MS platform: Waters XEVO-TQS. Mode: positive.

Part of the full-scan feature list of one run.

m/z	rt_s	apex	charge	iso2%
551.032	1079	9.4e6	-	-
354.728	1079	9.1e6	-	-
836.495	1079	9.0e6	-	-
69.010	1079	9.0e6	-	-
68.625	1079	8.7e6	-	-
117.525	1079	7.4e6	-	-
304.292	1080	1.0e7	-	-
354.792	1081	9.6e6	-	-
824.142	1081	9.5e6	-	-
368.362	1081	8.7e6	-	-
82.835	1081	8.6e6	-	-
368.425	1082	9.6e6	-	-
738.055	1082	8.7e6	-	-
355.368	1082	8.1e6	-	-
551.288	1083	1.1e7	-	-
304.228	1083	9.6e6	-	-
91.155	1084	1.0e7	-	-
278.498	1084	9.3e6	-	-
820.366	1085	8.4e6	-	-
553.464	1086	1.1e7	-	-
80.786	1086	1.0e7	-	-
83.219	1086	8.9e6	-	-
108.757	1086	8.7e6	-	-
540.407	1086	7.7e6	-	-
83.027	1087	9.3e6	-	-
150.936	1087	8.2e6	-	-
56.977	1087	8.1e6	-	-
150.104	1088	9.8e6	-	-
810.573	1088	9.4e6	-	-
822.094	1088	9.0e6	-	-
57.105	1088	8.3e6	-	-
80.658	1089	1.1e7	-	-
71.250	1089	1.0e7	-	-
69.138	1089	9.5e6	-	-
82.899	1089	9.4e6	-	-
90.643	1089	9.0e6	-	-
551.096	1090	1.0e7	-	-
94.676	1090	9.7e6	-	-
368.362	1090	9.1e6	-	-
354.728	1090	8.8e6	-	-
822.734	1090	8.6e6	-	-
399.980	1090	7.7e6	-	-
149.912	1091	1.0e7	-	-
88.659	1091	9.1e6	-	-
82.963	1091	8.9e6	-	-
303.908	1091	8.8e6	-	-
354.664	1091	8.7e6	-	-
70.610	1091	8.3e6	-	-
123.030	1092	9.7e6	-	-
150.040	1092	9.1e6	-	-
213.661	1093	1.0e7	-	-
108.821	1093	9.7e6	-	-
104.788	1093	9.7e6	-	-
553.336	1093	8.4e6	-	-
426.670	1093	8.1e6	-	-
367.401	1094	9.2e6	-	-
326.886	1094	9.1e6	-	-
836.623	1094	8.9e6	-	-
109.205	1095	1.0e7	-	-
327.014	1095	9.8e6	-	-
304.292	1095	9.8e6	-	-
796.492	1095	9.4e6	-	-
147.160	1095	9.2e6	-	-
459.185	1095	8.5e6	-	-
540.215	1095	8.4e6	-	-
553.464	1095	7.7e6	-	-
352.744	1096	1.0e7	-	-
354.792	1096	9.7e6	-	-
149.720	1096	9.4e6	-	-
540.151	1096	9.4e6	-	-
304.036	1096	9.3e6	-	-
563.321	1096	9.3e6	-	-
68.818	1096	7.9e6	-	-
466.673	1096	7.5e6	-	-
95.252	1097	1.0e7	-	-
105.108	1097	9.9e6	-	-
122.646	1097	9.8e6	-	-
551.224	1097	8.6e6	-	-
58.577	1098	9.1e6	-	-
105.812	1098	8.9e6	-	-
56.913	1098	8.7e6	-	-
550.904	1098	8.6e6	-	-
96.980	1098	8.5e6	-	-
326.950	1099	1.1e7	-	-
355.304	1099	9.6e6	-	-
150.872	1099	7.5e6	-	-
176.730	1099	7.4e6	-	-
104.980	1100	1.0e7	-	-
104.852	1100	9.6e6	-	-
109.141	1100	9.5e6	-	-
151.000	1100	8.8e6	-	-
368.490	1100	8.8e6	-	-
104.724	1100	8.6e6	-	-
458.993	1100	8.5e6	-	-
177.114	1100	7.8e6	-	-
422.894	1100	7.7e6	-	-
422.958	1101	9.9e6	-	-
423.086	1101	9.3e6	-	-
810.253	1101	9.2e6	-	-
70.610	1101	8.8e6	-	-
820.430	1101	8.6e6	-	-
423.214	1101	8.3e6	-	-
176.986	1101	7.8e6	-	-
823.182	1101	7.7e6	-	-
326.822	1102	9.2e6	-	-
423.150	1102	8.6e6	-	-
122.710	1103	9.6e6	-	-
121.238	1103	9.1e6	-	-
304.036	1103	8.6e6	-	-
366.633	1104	1.1e7	-	-
355.368	1104	8.9e6	-	-
808.525	1104	8.1e6	-	-
149.848	1105	9.7e6	-	-
149.656	1105	9.6e6	-	-
333.543	1105	9.6e6	-	-
823.310	1105	9.4e6	-	-
225.310	1106	1.1e7	-	-
796.428	1106	9.0e6	-	-
327.206	1107	1.0e7	-	-
313.765	1107	7.9e6	-	-
105.172	1108	1.1e7	-	-
71.186	1109	1.1e7	-	-
123.094	1109	1.0e7	-	-
551.032	1109	9.8e6	-	-
367.401	1109	9.7e6	-	-
551.352	1109	9.7e6	-	-
122.774	1109	9.6e6	-	-
440.623	1110	1.0e7	-	-
551.160	1110	9.5e6	-	-
324.966	1110	8.2e6	-	-
304.100	1111	1.0e7	-	-
423.150	1111	1.0e7	-	-
123.158	1111	9.8e6	-	-
796.556	1111	9.1e6	-	-
836.111	1111	8.8e6	-	-
82.771	1111	8.6e6	-	-
122.902	1112	9.8e6	-	-
69.138	1112	9.1e6	-	-
554.040	1112	8.8e6	-	-
553.400	1112	8.4e6	-	-
327.270	1113	1.1e7	-	-
68.946	1113	9.7e6	-	-
442.095	1113	8.4e6	-	-
144.536	1114	1.1e7	-	-
485.107	1114	9.5e6	-	-
485.171	1114	9.3e6	-	-
69.010	1114	8.7e6	-	-
59.281	1114	8.7e6	-	-
459.121	1115	9.8e6	-	-
823.374	1115	9.6e6	-	-
68.754	1115	9.3e6	-	-
531.959	1115	7.6e6	-	-
146.712	1116	1.1e7	-	-
90.771	1116	8.3e6	-	-
70.610	1117	1.0e7	-	-
224.542	1117	1.0e7	-	-
796.492	1117	9.0e6	-	-
82.963	1118	1.0e7	-	-
214.493	1118	1.0e7	-	-
89.235	1118	9.6e6	-	-
279.394	1118	9.0e6	-	-
628.158	1118	8.5e6	-	-
71.186	1119	1.1e7	-	-
71.250	1119	1.0e7	-	-
146.584	1119	1.0e7	-	-
458.929	1119	9.5e6	-	-
120.726	1119	9.5e6	-	-
70.546	1119	8.5e6	-	-
133.335	1119	8.4e6	-	-
68.561	1119	8.2e6	-	-
109.077	1120	1.0e7	-	-
796.364	1120	1.0e7	-	-
147.160	1120	9.9e6	-	-
110.997	1120	9.4e6	-	-
69.074	1120	9.4e6	-	-
122.774	1120	9.1e6	-	-
324.902	1120	8.5e6	-	-
94.740	1121	1.0e7	-	-
58.577	1121	9.0e6	-	-
117.525	1121	8.3e6	-	-
540.151	1122	1.1e7	-	-
68.818	1122	9.9e6	-	-
80.658	1122	9.2e6	-	-
540.279	1122	9.1e6	-	-
794.444	1123	1.0e7	-	-
441.455	1123	1.0e7	-	-
459.185	1124	9.6e6	-	-
145.176	1124	9.2e6	-	-
81.171	1124	9.1e6	-	-
82.643	1124	8.7e6	-	-
83.091	1125	1.0e7	-	-
283.619	1125	1.0e7	-	-
292.643	1125	9.9e6	-	-
326.822	1125	8.9e6	-	-
304.036	1125	8.6e6	-	-
111.125	1126	1.0e7	-	-
327.142	1126	1.0e7	-	-
467.441	1126	9.6e6	-	-
83.155	1126	9.6e6	-	-
466.673	1126	9.3e6	-	-
327.014	1126	9.1e6	-	-
458.993	1127	1.0e7	-	-
110.933	1127	9.6e6	-	-
282.019	1127	9.0e6	-	-
324.902	1127	8.5e6	-	-
325.286	1128	1.0e7	-	-
146.904	1128	1.0e7	-	-
325.030	1128	1.0e7	-	-
327.206	1128	9.9e6	-	-
327.078	1128	9.7e6	-	-
440.623	1129	9.4e6	-	-
367.401	1129	9.0e6	-	-
282.083	1129	8.4e6	-	-
324.966	1130	1.0e7	-	-
108.949	1130	1.0e7	-	-
484.403	1130	1.0e7	-	-
483.763	1131	1.0e7	-	-
487.667	1132	1.0e7	-	-
553.976	1133	1.0e7	-	-
484.467	1133	9.1e6	-	-
367.849	1134	1.0e7	-	-
794.060	1135	8.9e6	-	-
368.362	1136	1.1e7	-	-
836.047	1136	1.0e7	-	-
834.319	1136	1.0e7	-	-
663.553	1137	1.1e7	-	-
849.296	1137	1.0e7	-	-
325.094	1137	1.0e7	-	-
782.411	1137	9.1e6	-	-
94.932	1138	1.1e7	-	-
849.424	1138	1.0e7	-	-
848.592	1138	1.0e7	-	-
838.735	1138	1.0e7	-	-
849.168	1138	9.5e6	-	-
834.127	1138	9.2e6	-	-
553.336	1139	9.9e6	-	-
849.360	1139	9.8e6	-	-
796.044	1139	9.6e6	-	-
484.403	1139	8.9e6	-	-
849.232	1139	8.8e6	-	-
554.104	1140	1.1e7	-	-
837.519	1140	1.1e7	-	-
117.461	1140	1.0e7	-	-
145.112	1140	9.4e6	-	-
540.343	1140	8.8e6	-	-
825.550	1141	1.1e7	-	-
226.718	1141	1.0e7	-	-
550.904	1141	1.0e7	-	-
367.209	1141	1.0e7	-	-
367.785	1141	9.1e6	-	-
440.687	1141	9.1e6	-	-
279.330	1141	9.0e6	-	-
80.978	1141	8.9e6	-	-
820.622	1142	1.0e7	-	-
354.984	1142	1.0e7	-	-
427.694	1142	7.9e6	-	-
94.740	1143	1.1e7	-	-
324.710	1143	1.0e7	-	-
105.684	1143	1.0e7	-	-
354.856	1143	9.6e6	-	-
292.643	1143	9.3e6	-	-
105.812	1144	1.1e7	-	-
293.347	1144	1.0e7	-	-
540.215	1144	1.0e7	-	-
440.751	1144	9.7e6	-	-
374.570	1144	9.5e6	-	-
399.980	1144	8.9e6	-	-
496.116	1144	8.6e6	-	-
94.804	1144	7.9e6	-	-
553.400	1145	1.1e7	-	-
144.600	1145	1.0e7	-	-
94.868	1145	1.0e7	-	-
213.725	1145	9.5e6	-	-
176.922	1145	9.5e6	-	-
147.096	1145	9.2e6	-	-
146.648	1145	8.5e6	-	-
95.188	1145	8.5e6	-	-
427.630	1145	8.3e6	-	-
495.988	1145	7.0e6	-	-
144.792	1146	9.9e6	-	-
146.584	1147	1.1e7	-	-
426.670	1147	8.7e6	-	-
400.108	1147	8.6e6	-	-
488.819	1147	7.3e6	-	-
489.139	1148	7.0e6	-	-
540.471	1148	6.7e6	-	-
139.799	1148	6.5e6	-	-
351.144	1149	8.1e6	-	-
350.824	1149	7.8e6	-	-
493.171	1149	7.7e6	-	-
350.952	1149	7.5e6	-	-
351.016	1150	9.3e6	-	-
350.888	1150	8.8e6	-	-
139.671	1150	8.7e6	-	-
493.107	1150	8.3e6	-	-
83.347	1150	7.8e6	-	-
493.235	1150	7.0e6	-	-
392.811	1150	6.7e6	-	-
351.272	1150	6.6e6	-	-
492.851	1150	6.3e6	-	-
82.515	1151	9.9e6	-	-
285.347	1152	5.8e6	-	-
496.500	1152	5.3e6	-	-
496.436	1153	5.8e6	-	-
176.858	1153	5.3e6	-	-
550.584	1153	4.7e6	-	-
496.372	1153	4.4e6	-	-
167.129	1153	4.0e6	-	-
284.835	1154	4.3e6	-	-
540.727	1154	4.3e6	-	-
166.873	1154	4.2e6	-	-
167.065	1154	4.2e6	-	-
488.563	1154	4.1e6	-	-
138.903	1154	3.8e6	-	-
495.796	1154	3.8e6	-	-
84.051	1154	3.5e6	-	-
56.144	1154	3.5e6	-	-
326.758	1154	3.0e6	-	-
58.449	1155	5.3e6	-	-
124.630	1155	3.8e6	-	-
564.473	1156	5.6e6	-	-
124.694	1156	4.7e6	-	-
124.950	1156	4.4e6	-	-
564.345	1156	3.4e6	-	-
564.857	1157	6.7e6	-	-
125.206	1157	6.7e6	-	-
493.299	1157	5.1e6	-	-
564.793	1157	5.0e6	-	-
564.921	1157	5.0e6	-	-
564.217	1157	4.5e6	-	-
124.758	1157	4.4e6	-	-
145.112	1157	3.8e6	-	-
280.162	1157	3.2e6	-	-
164.825	1158	7.6e6	-	-
164.633	1158	6.8e6	-	-
125.142	1158	6.3e6	-	-
564.985	1158	4.7e6	-	-
164.441	1158	4.6e6	-	-
124.886	1158	4.5e6	-	-
166.937	1158	4.3e6	-	-
165.145	1158	4.3e6	-	-
125.270	1158	4.1e6	-	-
565.049	1158	3.8e6	-	-
147.224	1158	3.3e6	-	-
139.031	1158	3.3e6	-	-
164.697	1159	6.6e6	-	-
167.001	1159	4.8e6	-	-
564.409	1159	4.4e6	-	-
118.806	1159	4.1e6	-	-
292.707	1159	3.1e6	-	-
565.433	1159	3.0e6	-	-
164.505	1160	5.2e6	-	-
144.920	1160	3.4e6	-	-
550.648	1160	3.1e6	-	-
279.714	1160	2.8e6	-	-
531.510	1160	2.7e6	-	-
164.953	1161	8.9e6	-	-
164.761	1161	7.3e6	-	-
165.081	1161	6.0e6	-	-
539.767	1161	4.0e6	-	-
55.888	1161	3.9e6	-	-
531.639	1161	3.0e6	-	-
88.723	1161	2.8e6	-	-
165.017	1162	6.3e6	-	-
164.377	1162	4.5e6	-	-
531.575	1162	4.1e6	-	-
165.209	1162	3.5e6	-	-
553.144	1162	2.8e6	-	-
327.142	1162	2.3e6	-	-
427.694	1162	2.1e6	-	-
164.889	1163	6.9e6	-	-
323.686	1163	3.5e6	-	-
539.831	1163	3.5e6	-	-
554.872	1163	3.4e6	-	-
166.681	1163	3.1e6	-	-
496.564	1163	2.7e6	-	-
143.063	1163	2.6e6	-	-
564.153	1163	2.5e6	-	-
144.600	1163	2.2e6	-	-
164.569	1164	6.3e6	-	-
139.159	1164	3.9e6	-	-
148.760	1164	3.1e6	-	-
495.732	1164	3.0e6	-	-
532.407	1164	2.9e6	-	-
354.856	1164	2.8e6	-	-
166.553	1164	2.7e6	-	-
142.807	1164	2.6e6	-	-
164.313	1165	3.3e6	-	-
142.615	1165	2.1e6	-	-
88.851	1166	2.5e6	-	-
95.188	1166	2.4e6	-	-
531.831	1167	3.7e6	-	-
244.768	1168	3.4e6	-	-
94.996	1169	2.9e6	-	-
532.087	1169	2.7e6	-	-
355.240	1169	2.6e6	-	-
142.999	1169	2.2e6	-	-
139.927	1169	2.0e6	-	-
426.734	1170	3.2e6	-	-
279.906	1170	2.5e6	-	-
